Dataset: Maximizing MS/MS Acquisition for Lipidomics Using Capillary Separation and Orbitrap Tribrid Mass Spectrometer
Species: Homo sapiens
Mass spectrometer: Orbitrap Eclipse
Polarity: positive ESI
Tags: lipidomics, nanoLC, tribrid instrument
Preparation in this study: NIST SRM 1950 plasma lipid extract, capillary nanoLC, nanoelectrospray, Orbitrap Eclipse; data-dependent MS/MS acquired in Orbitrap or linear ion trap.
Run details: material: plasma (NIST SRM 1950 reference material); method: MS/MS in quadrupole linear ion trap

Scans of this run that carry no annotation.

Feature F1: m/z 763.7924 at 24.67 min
86.040 (7), 87.123 (3), 125.045 (3), 184.054 (100), 185.062 (56), 186.063 (73), 187.046 (28), 188.071 (8)

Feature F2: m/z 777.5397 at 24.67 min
71.033 (5), 81.097 (3), 104.020 (7), 124.938 (5), 163.006 (3), 183.991 (100), 185.021 (23), 203.085 (3), 207.788 (11), 208.145 (14), 264.222 (3), 298.951 (4), 319.162 (11), 360.278 (3), 389.248 (4), 443.232 (4), 478.034 (16), 478.344 (30), 478.701 (7), 490.411 (4), 502.390 (44), 502.903 (4), 504.321 (4), 518.321 (5), 521.547 (4), 522.239 (6), 558.643 (3), 570.608 (13), 575.666 (13), 592.627 (3), 594.444 (6), 637.419 (3), 649.463 (4), 664.261 (5), 718.383 (3), 737.613 (10)

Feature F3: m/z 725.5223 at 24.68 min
86.118 (6), 120.903 (2), 146.863 (9), 184.059 (8), 216.074 (3), 502.446 (2), 542.102 (2), 542.544 (100), 666.510 (67)

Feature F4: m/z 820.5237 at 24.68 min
86.026 (8), 124.894 (3), 184.025 (100), 185.079 (14), 186.072 (2), 196.084 (4), 325.093 (3), 326.119 (6), 637.347 (3), 638.292 (8), 638.638 (16)

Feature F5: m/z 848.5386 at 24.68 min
70.967 (2), 109.100 (7), 146.952 (28), 183.962 (100), 184.979 (7), 186.130 (3), 238.241 (3), 238.949 (3), 264.153 (3), 264.719 (3), 297.340 (2), 299.220 (5), 313.360 (8), 355.050 (8), 360.039 (4), 438.206 (6), 492.188 (6), 493.179 (10), 499.074 (6), 529.672 (8), 551.417 (9), 575.470 (27), 582.226 (11), 592.476 (7), 597.431 (66), 597.836 (18), 665.416 (4), 688.375 (6), 721.425 (22), 722.553 (6), 759.745 (5), 780.570 (78), 787.680 (5), 789.769 (8)

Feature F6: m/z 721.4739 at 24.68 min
66.984 (2), 81.073 (5), 83.094 (2), 85.099 (2), 95.091 (6), 123.101 (3), 146.950 (80), 184.038 (15), 185.055 (2), 263.250 (2), 465.278 (5), 575.611 (37), 597.526 (100)

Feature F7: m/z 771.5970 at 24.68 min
146.928 (8), 184.067 (100), 185.067 (18), 196.008 (10), 625.447 (2), 647.606 (19)

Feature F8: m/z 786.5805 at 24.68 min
86.056 (13), 87.082 (4), 124.986 (4), 184.115 (100), 185.080 (38), 186.007 (46), 187.001 (8), 214.069 (11), 478.294 (6), 479.288 (2), 502.370 (6), 503.215 (3), 503.578 (2)

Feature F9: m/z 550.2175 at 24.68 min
133.017 (13), 148.967 (24), 149.882 (14), 150.952 (16), 221.113 (56), 221.990 (79), 222.859 (17), 223.197 (23), 224.115 (16), 225.085 (29), 226.106 (33), 227.008 (47), 239.061 (54), 240.081 (90), 240.875 (26), 241.178 (30), 242.003 (52), 296.107 (28), 297.001 (20), 297.343 (23), 298.090 (17), 298.947 (29), 300.055 (54), 300.875 (15), 301.888 (15), 356.128 (36), 356.903 (34), 370.081 (44), 370.975 (24), 372.270 (30), 384.898 (53), 385.261 (20), 426.790 (100), 468.895 (67), 497.511 (14), 510.952 (15)

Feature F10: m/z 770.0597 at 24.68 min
70.954 (3), 146.977 (11), 184.101 (100), 185.125 (3), 478.188 (3), 478.583 (3), 479.371 (2), 502.314 (14), 502.655 (4), 503.213 (4), 503.654 (5), 575.684 (5), 597.568 (22), 598.540 (7), 721.201 (2), 721.612 (10), 722.526 (7), 758.381 (3), 759.525 (3)

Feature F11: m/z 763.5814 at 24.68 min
86.058 (8), 125.021 (3), 184.055 (100), 185.099 (67), 186.061 (82), 187.064 (30), 188.047 (10)

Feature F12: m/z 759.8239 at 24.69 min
88.015 (31), 91.983 (2), 94.898 (5), 101.872 (5), 104.961 (10), 105.952 (5), 107.042 (15), 121.025 (2), 125.892 (45), 126.905 (23), 127.999 (24), 183.097 (100), 185.885 (25), 313.255 (3), 478.368 (10), 479.368 (15), 496.463 (20), 497.417 (28), 502.353 (8), 503.346 (14), 521.363 (3), 575.586 (2), 576.558 (21)
